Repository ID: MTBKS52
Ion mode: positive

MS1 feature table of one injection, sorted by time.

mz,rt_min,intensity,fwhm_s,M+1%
561.475,17.10,3.5e1,3,-
577.499,17.10,3.0e1,3,-
859.538,17.10,2.6e1,5,-
610.577,17.11,5.8e1,7,-
616.543,17.11,5.1e1,5,-
536.476,17.11,4.8e1,8,-
546.467,17.11,3.5e1,8,-
496.453,17.11,3.2e1,8,-
537.489,17.11,2.8e1,4,-
304.967,17.11,2.7e1,5,-
326.870,17.11,2.1e1,4,-
658.573,17.12,4.6e1,9,-
197.978,17.12,2.0e1,5,-
541.523,17.12,1.9e1,4,-
664.616,17.12,5.5e1,7,-
229.136,17.12,3.5e1,7,-
600.495,17.12,3.3e1,4,-
731.644,17.12,2.1e1,4,-
744.669,17.12,1.8e1,6,-
492.402,17.12,1.4e1,3,-
686.156,17.13,3.4e1,4,-
689.632,17.13,3.0e1,4,-
859.552,17.13,2.8e1,4,-
639.614,17.13,2.5e1,7,-
147.937,17.13,1.5e1,6,-
548.480,17.14,5.4e1,12,-
609.579,17.14,4.6e1,4,-
581.550,17.14,4.3e1,6,-
663.617,17.14,3.3e1,3,-
716.636,17.14,2.4e1,3,-
401.915,17.14,2.4e1,4,-
498.876,17.14,1.9e1,9,-
301.140,17.14,1.6e1,2,-
586.488,17.15,3.5e1,9,-
414.255,17.15,2.4e1,2,-
714.641,17.15,2.3e1,9,-
634.830,17.15,2.2e1,4,-
486.470,17.15,1.2e1,10,-
616.531,17.16,5.7e1,5,-
638.605,17.16,5.2e1,10,-
652.614,17.16,5.2e1,4,65
430.897,17.16,5.0e1,4,-
413.249,17.16,5.0e1,5,-
661.601,17.16,4.2e1,5,-
581.547,17.16,4.1e1,15,-
611.581,17.16,3.8e1,5,-
605.541,17.16,3.5e1,5,-
698.158,17.16,3.0e1,6,-
625.592,17.16,2.6e1,4,-
716.656,17.16,2.6e1,6,-
519.432,17.16,1.8e1,3,-
236.978,17.16,1.3e1,4,-
420.296,17.17,4.7e1,6,-
685.151,17.17,4.3e1,6,-
539.496,17.17,3.4e1,12,-
665.628,17.17,3.2e1,9,-
603.521,17.17,2.8e1,6,-
718.671,17.17,2.7e1,3,-
700.173,17.17,2.4e1,7,-
518.440,17.17,2.0e1,4,-
485.336,17.17,1.7e1,4,-
186.145,17.17,1.7e1,5,-
567.534,17.17,4.5e1,11,-
534.463,17.17,4.4e1,9,-
686.606,17.17,4.3e1,6,-
642.552,17.17,3.7e1,7,-
647.584,17.17,3.7e1,13,-
859.543,17.17,3.3e1,3,-
698.168,17.17,3.3e1,5,-
663.629,17.17,3.0e1,4,-
507.440,17.17,1.8e1,6,-
686.167,17.18,3.9e1,3,-
702.629,17.18,3.5e1,8,-
706.647,17.18,2.7e1,6,-
567.523,17.19,4.6e1,7,-
640.532,17.19,2.6e1,4,-
714.631,17.19,2.6e1,3,-
530.801,17.19,1.7e1,4,-
673.827,17.19,1.3e1,3,-
1021.540,17.19,1.0e1,3,-
540.514,17.20,4.9e1,7,-
649.591,17.20,4.3e1,4,-
621.578,17.20,3.8e1,6,-
570.441,17.20,2.6e1,6,-
860.549,17.20,2.1e1,4,-
623.589,17.21,4.5e1,4,-
670.577,17.21,3.4e1,4,-
960.488,17.21,3.3e1,2,-
520.450,17.21,3.1e1,6,-
556.541,17.21,2.9e1,7,-
545.447,17.21,2.6e1,9,-
542.534,17.21,2.6e1,6,-
509.449,17.21,1.8e1,4,-
471.299,17.21,1.7e1,4,-
561.470,17.22,2.9e1,4,-
498.474,17.22,2.7e1,10,-
102.098,17.22,2.2e1,9,-
548.480,17.23,4.8e1,5,-
658.584,17.23,4.6e1,3,-
597.560,17.23,4.2e1,7,-
469.897,17.23,4.0e1,12,-
628.541,17.23,3.6e1,4,-
182.191,17.23,3.0e1,11,-
601.508,17.23,3.0e1,5,-
754.643,17.23,1.7e1,4,-
522.471,17.23,4.8e1,10,-
577.512,17.23,4.3e1,11,-
563.498,17.23,3.8e1,5,-
512.483,17.23,3.1e1,3,-
536.477,17.24,5.5e1,5,-
443.301,17.24,5.5e1,5,-
574.497,17.24,4.8e1,12,56
565.521,17.24,4.3e1,4,-
560.474,17.25,4.9e1,6,-
551.503,17.25,4.5e1,6,-
523.460,17.25,2.6e1,6,-
599.479,17.25,2.0e1,4,-
659.594,17.25,1.9e1,5,-
574.488,17.26,4.8e1,6,56
651.606,17.26,4.1e1,3,-
559.450,17.26,2.7e1,4,-
488.344,17.26,2.4e1,3,-
747.704,17.26,1.4e1,4,-
542.414,17.26,1.1e1,7,-
146.983,17.27,3.3e1,20,-
700.624,17.27,2.8e1,3,-
544.449,17.27,2.7e1,3,-
547.460,17.27,2.7e1,9,-
217.099,17.27,2.1e1,3,-
186.150,17.27,1.7e1,4,-
443.309,17.28,5.8e1,5,-
678.638,17.28,4.9e1,11,-
672.588,17.28,4.5e1,10,-
586.485,17.28,4.2e1,4,-
539.495,17.28,3.7e1,9,-
535.471,17.28,3.3e1,4,-
589.499,17.28,3.2e1,5,-
561.473,17.28,3.1e1,3,-
706.664,17.28,3.1e1,5,-
492.415,17.28,2.6e1,8,-
731.667,17.28,1.8e1,3,-
652.616,17.28,4.9e1,6,-
362.912,17.28,4.9e1,12,-
591.516,17.28,4.3e1,12,-
273.156,17.28,4.3e1,9,-
692.658,17.28,3.7e1,3,-
601.506,17.28,3.1e1,3,-
469.888,17.28,2.9e1,4,-
571.464,17.28,2.7e1,3,-
645.569,17.28,2.5e1,9,-
301.138,17.28,1.2e1,9,-
623.583,17.29,4.5e1,7,-
690.637,17.29,4.2e1,7,-
569.533,17.29,3.2e1,7,-
598.580,17.29,2.7e1,5,-
103.963,17.29,1.6e1,6,-
339.339,17.29,1.4e1,4,-
938.694,17.29,1.0e1,4,-
653.632,17.30,2.3e1,6,-
525.492,17.30,2.2e1,6,-
667.630,17.30,2.1e1,4,-
452.385,17.30,1.3e1,4,-
635.589,17.31,4.4e1,12,-
656.561,17.31,3.5e1,4,-
480.425,17.31,2.3e1,3,-
440.927,17.31,1.6e1,7,-
124.090,17.31,1.4e1,5,-
576.505,17.32,5.7e1,3,-
430.891,17.32,5.3e1,16,-
129.992,17.32,4.3e1,11,-
633.558,17.32,3.8e1,3,-
619.546,17.32,3.7e1,5,-
555.545,17.32,3.0e1,4,-
694.667,17.32,2.5e1,5,-
696.602,17.32,2.4e1,6,-
605.845,17.32,2.1e1,6,-
583.441,17.32,1.8e1,4,-
516.410,17.32,1.7e1,4,-
257.126,17.32,1.6e1,13,-
149.931,17.32,1.0e1,3,-
619.550,17.33,4.6e1,7,-
577.499,17.33,4.4e1,7,-
702.632,17.33,3.8e1,3,-
534.478,17.33,3.4e1,3,-
533.438,17.33,3.2e1,4,-
555.419,17.33,1.9e1,4,-
674.597,17.34,5.7e1,3,-
534.468,17.34,4.3e1,13,-
527.496,17.34,2.2e1,4,-
673.842,17.34,1.7e1,20,-
623.403,17.34,5.4e1,3,-
686.601,17.34,4.4e1,3,-
487.342,17.34,3.2e1,5,-
734.722,17.34,2.6e1,3,-
541.524,17.34,2.1e1,4,-
507.430,17.34,1.9e1,7,-
602.526,17.35,5.6e1,16,-
595.559,17.35,5.1e1,5,-
526.507,17.35,4.9e1,8,-
419.292,17.35,4.6e1,9,-
549.479,17.35,3.5e1,7,-
642.535,17.35,3.0e1,4,-
546.472,17.35,2.9e1,2,-
575.500,17.35,2.8e1,5,-
498.467,17.35,2.5e1,10,-
616.535,17.36,5.7e1,22,-
548.477,17.36,5.1e1,4,-
510.466,17.36,4.5e1,10,-
628.529,17.36,3.6e1,5,-
670.570,17.36,3.1e1,11,-
659.575,17.36,2.6e1,9,-
685.602,17.36,1.6e1,4,-
676.629,17.37,5.7e1,9,-
635.578,17.37,4.6e1,10,-
690.626,17.37,4.6e1,4,65
556.536,17.37,3.6e1,3,-
572.482,17.37,2.8e1,2,-
681.649,17.37,2.1e1,3,-
500.482,17.37,1.6e1,4,-
499.479,17.37,1.1e1,6,-
607.556,17.38,4.7e1,10,-
688.614,17.38,4.5e1,10,-
670.580,17.38,3.1e1,11,-
712.608,17.38,2.3e1,4,-
490.406,17.38,1.2e1,4,-
656.556,17.39,4.0e1,4,-
512.481,17.39,3.6e1,7,-
146.982,17.39,2.5e1,2,-
480.439,17.39,2.0e1,8,-
433.318,17.39,1.8e1,10,-
430.890,17.39,5.6e1,5,-
536.481,17.39,5.5e1,10,-
593.537,17.39,4.7e1,13,-
678.622,17.39,4.7e1,4,-
605.540,17.39,3.8e1,5,-
703.649,17.39,2.1e1,3,-
326.866,17.39,1.9e1,5,-
273.161,17.40,5.1e1,4,-
609.569,17.40,4.3e1,11,-
560.482,17.40,4.1e1,10,-
455.292,17.40,3.5e1,3,-
495.435,17.40,2.0e1,5,-
634.835,17.40,1.9e1,4,-
197.974,17.40,1.9e1,8,-
600.498,17.41,3.7e1,10,-
511.482,17.41,2.1e1,3,-
528.526,17.41,1.7e1,4,-
717.634,17.41,1.6e1,5,-
532.450,17.42,3.9e1,6,-
700.612,17.42,2.9e1,6,-
575.379,17.42,2.7e1,8,-
742.673,17.42,1.1e1,3,-
588.509,17.43,5.2e1,25,-
642.548,17.43,4.3e1,9,-
567.532,17.43,3.5e1,4,-
663.608,17.43,3.5e1,4,-
692.650,17.43,3.3e1,10,-
584.579,17.43,2.8e1,5,-
698.603,17.43,2.5e1,5,-
551.493,17.44,4.1e1,17,-
725.355,17.44,3.2e1,3,-
544.442,17.44,2.6e1,3,-
470.452,17.44,1.3e1,6,-
716.634,17.45,4.1e1,7,-
1221.628,17.45,3.3e1,5,-
603.513,17.45,3.1e1,5,-
733.391,17.45,3.1e1,4,-
677.634,17.45,2.9e1,4,-
707.343,17.45,2.1e1,3,-
605.858,17.45,1.5e1,3,-
476.385,17.45,1.4e1,6,-
124.089,17.45,1.2e1,10,-
273.157,17.45,4.8e1,4,-
563.500,17.45,3.6e1,5,-
702.631,17.45,3.2e1,6,-
146.984,17.45,3.1e1,4,-
547.453,17.45,3.0e1,5,-
535.462,17.45,2.6e1,4,-
654.547,17.45,2.5e1,8,-
149.932,17.45,1.2e1,5,-
676.620,17.46,5.7e1,8,-
690.638,17.46,5.0e1,10,-
595.550,17.46,4.9e1,8,-
575.481,17.46,4.5e1,3,-
633.573,17.46,3.8e1,8,-
635.586,17.46,3.7e1,7,-
599.464,17.46,2.1e1,5,-
136.027,17.46,1.1e1,3,-
524.486,17.47,5.1e1,6,-
508.453,17.47,4.1e1,4,-
338.323,17.47,4.1e1,6,-
647.600,17.47,4.0e1,4,-
720.662,17.47,2.8e1,2,-
511.463,17.47,2.1e1,6,-
521.453,17.47,2.1e1,6,-
760.695,17.47,1.2e1,5,-
441.280,17.48,5.6e1,4,-
579.519,17.48,4.7e1,15,-
546.461,17.48,3.8e1,3,-
443.306,17.48,2.8e1,6,-
401.915,17.48,2.7e1,18,-
545.435,17.48,2.4e1,6,-
537.883,17.48,2.0e1,6,-
674.597,17.49,4.8e1,4,-
658.575,17.49,4.7e1,10,-
522.462,17.49,4.7e1,7,-
633.558,17.49,3.9e1,3,-
102.133,17.49,3.6e1,15,-
611.597,17.49,3.4e1,3,-
520.450,17.49,3.2e1,7,-
680.665,17.49,3.1e1,3,-
304.957,17.49,3.0e1,4,-
598.498,17.49,2.7e1,5,-
730.663,17.49,2.7e1,3,-
555.533,17.49,2.5e1,10,-
473.332,17.49,1.2e1,4,-
577.508,17.50,4.2e1,3,-
549.480,17.50,3.4e1,10,-
525.482,17.50,2.6e1,4,-
509.455,17.50,2.5e1,6,-
742.663,17.50,1.5e1,3,-
684.589,17.50,3.7e1,6,38
182.189,17.50,3.4e1,15,-
597.555,17.50,3.4e1,3,-
718.658,17.50,3.1e1,3,-
689.627,17.50,2.9e1,6,-
523.467,17.50,2.8e1,4,-
558.457,17.50,2.7e1,3,-
557.436,17.50,2.1e1,5,-
514.501,17.50,1.6e1,5,-
574.499,17.51,5.1e1,7,-
621.578,17.51,3.9e1,10,-
526.499,17.51,3.9e1,4,-
651.605,17.51,3.8e1,7,-
537.484,17.51,3.6e1,18,-
512.487,17.51,3.3e1,6,-
734.715,17.51,3.0e1,5,-
521.445,17.51,2.0e1,5,-
554.394,17.51,1.3e1,5,-
664.630,17.52,5.1e1,5,-
524.488,17.52,4.3e1,10,-
672.604,17.52,3.9e1,5,-
631.557,17.52,3.6e1,5,-
419.299,17.52,2.2e1,6,-
519.434,17.52,1.6e1,3,-
331.198,17.52,1.2e1,5,-
538.495,17.53,5.3e1,7,-
273.160,17.53,4.6e1,11,-
574.490,17.53,4.4e1,5,-
522.474,17.53,3.9e1,5,-
595.562,17.53,3.9e1,5,-
591.528,17.53,3.8e1,8,-
700.627,17.53,2.7e1,3,-
653.622,17.53,2.5e1,5,-
556.546,17.53,2.2e1,3,-
492.424,17.53,1.5e1,4,-
686.594,17.54,4.2e1,4,-
581.548,17.54,4.1e1,5,-
634.831,17.54,2.3e1,6,-
695.662,17.54,1.3e1,5,-
602.521,17.55,5.5e1,5,-
588.507,17.55,4.9e1,5,-
548.489,17.55,4.7e1,4,-
642.548,17.55,3.8e1,4,-
182.186,17.55,3.0e1,5,-
599.470,17.55,2.5e1,11,-
675.605,17.55,2.4e1,5,-
257.134,17.55,1.3e1,8,-
670.591,17.56,4.5e1,3,-
666.628,17.56,4.1e1,4,-
546.455,17.56,3.1e1,5,-
706.665,17.56,3.0e1,5,-
680.649,17.56,2.6e1,3,-
720.660,17.56,1.9e1,7,-
756.674,17.56,1.5e1,9,-
694.639,17.56,3.9e1,6,-
628.532,17.56,3.8e1,11,45
560.477,17.56,3.4e1,6,-
338.329,17.56,3.4e1,7,-
704.643,17.56,3.0e1,5,-
823.459,17.56,2.9e1,6,-
498.478,17.56,2.8e1,4,-
553.517,17.56,2.8e1,10,-
571.445,17.56,2.2e1,5,-
501.840,17.56,1.7e1,5,-
457.289,17.56,1.4e1,5,-
504.417,17.56,1.4e1,5,-
619.552,17.57,4.2e1,5,-
413.252,17.57,3.9e1,8,-
635.576,17.57,3.7e1,4,-
510.476,17.57,3.7e1,7,-
532.438,17.57,3.0e1,6,-
527.501,17.57,2.6e1,3,-
731.665,17.57,1.9e1,5,-
554.526,17.58,5.6e1,16,-
688.630,17.58,4.5e1,4,-
637.604,17.58,4.2e1,3,-
623.578,17.58,3.8e1,5,-
572.479,17.58,2.9e1,6,-
533.443,17.58,2.6e1,2,-
